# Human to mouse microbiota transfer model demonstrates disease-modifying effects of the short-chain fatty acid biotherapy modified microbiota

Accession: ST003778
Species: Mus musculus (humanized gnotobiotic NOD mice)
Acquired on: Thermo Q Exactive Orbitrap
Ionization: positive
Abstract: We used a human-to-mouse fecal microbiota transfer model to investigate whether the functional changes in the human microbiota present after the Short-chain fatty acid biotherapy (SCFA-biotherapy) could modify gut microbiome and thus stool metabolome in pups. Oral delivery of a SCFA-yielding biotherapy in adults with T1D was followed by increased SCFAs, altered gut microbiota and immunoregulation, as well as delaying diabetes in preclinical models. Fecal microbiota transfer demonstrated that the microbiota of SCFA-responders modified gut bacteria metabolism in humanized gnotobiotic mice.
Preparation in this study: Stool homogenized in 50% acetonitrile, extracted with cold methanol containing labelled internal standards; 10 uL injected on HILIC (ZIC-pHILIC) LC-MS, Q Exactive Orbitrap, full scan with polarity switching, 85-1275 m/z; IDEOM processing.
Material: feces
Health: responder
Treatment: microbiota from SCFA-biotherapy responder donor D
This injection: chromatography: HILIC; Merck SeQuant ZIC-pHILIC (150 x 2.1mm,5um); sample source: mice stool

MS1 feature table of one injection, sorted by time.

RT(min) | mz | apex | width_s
8.97 | 257.1018 | 1.0e6 | 38
8.98 | 323.1967 | 1.7e6 | 24
8.98 | 318.0983 | 1.2e6 | 16
8.98 | 483.2476 | 1.1e6 | 14
8.98 | 399.1775 | 9.8e5 | 25
9.00 | 432.1983 | 2.0e6 | 65
9.00 | 382.2085 | 1.6e6 | 44
9.00 | 292.1913 | 1.5e6 | 19
9.00 | 324.2037 | 1.4e6 | 13
9.00 | 312.1443 | 1.3e6 | 33
9.00 | 454.2357 | 1.1e6 | 43
9.00 | 333.1446 | 1.1e6 | 26
9.00 | 243.1177 | 9.3e5 | 32
9.00 | 276.1962 | 9.0e5 | 47
9.01 | 260.0923 | 3.9e6 | 23
9.01 | 406.1581 | 1.8e6 | 25
9.01 | 477.2351 | 1.4e6 | 17
9.01 | 259.0802 | 1.4e6 | 22
9.01 | 301.1217 | 1.3e6 | 19
9.01 | 829.1835 | 1.3e6 | 17
9.01 | 161.0924 | 1.3e6 | 15
9.01 | 394.1979 | 1.2e6 | 19
9.01 | 143.0819 | 1.2e6 | 14
9.01 | 257.1338 | 1.1e6 | 40
9.01 | 440.1771 | 1.0e6 | 13
9.01 | 195.1134 | 9.4e5 | 18
9.01 | 259.1130 | 9.3e5 | 14
9.03 | 365.2076 | 1.2e6 | 20
9.03 | 191.0821 | 1.2e6 | 19
9.03 | 310.1414 | 1.1e6 | 11
9.03 | 291.1338 | 8.9e5 | 7
9.04 | 99.0555 | 3.0e6 | 11
9.04 | 346.1496 | 1.1e6 | 31
9.04 | 211.0718 | 1.1e6 | 21
9.06 | 234.1342 | 4.6e6 | 29
9.06 | 181.0725 | 1.3e6 | 14
9.06 | 359.1824 | 1.1e6 | 6
9.07 | 167.0932 | 9.9e5 | 15
9.09 | 210.0879 | 4.2e6 | 17
9.09 | 231.1138 | 3.6e6 | 25
